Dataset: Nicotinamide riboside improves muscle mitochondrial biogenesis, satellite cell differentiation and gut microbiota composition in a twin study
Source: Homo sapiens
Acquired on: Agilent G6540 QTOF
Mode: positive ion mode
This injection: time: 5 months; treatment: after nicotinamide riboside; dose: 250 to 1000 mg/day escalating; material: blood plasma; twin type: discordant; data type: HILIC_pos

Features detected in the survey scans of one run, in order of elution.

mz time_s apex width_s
155.115 695 3.5e2 9
132.065 695 3.4e2 4
384.298 695 3.3e2 4
169.086 695 6.0e2 6
211.170 695 4.8e2 9
528.423 695 4.4e2 4
152.071 695 4.1e2 13
216.198 695 3.9e2 6
283.175 696 6.5e2 14
147.091 696 5.1e2 19
406.204 696 5.1e2 13
341.132 696 3.9e2 10
364.141 696 3.6e2 7
229.099 697 4.2e2 11
153.102 697 3.9e2 12
243.208 697 7.1e2 34
394.165 697 5.0e2 10
294.254 697 4.7e2 6
508.544 697 4.5e2 10
240.201 697 3.6e2 10
514.420 697 3.4e2 11
181.169 698 6.9e2 20
216.195 698 6.8e2 7
453.343 698 6.2e2 15
396.355 698 6.0e2 9
484.394 698 5.1e2 6
528.435 698 4.8e2 7
383.399 698 4.5e2 11
295.219 698 3.6e2 6
97.968 698 3.4e2 6
348.315 698 3.4e2 6
122.056 698 5.4e2 18
235.132 698 5.1e2 14
183.100 698 5.0e2 6
223.217 698 4.7e2 25
225.194 698 4.2e2 5
138.102 699 6.9e2 15
111.091 699 6.0e2 21
350.290 699 4.5e2 7
157.171 699 4.4e2 8
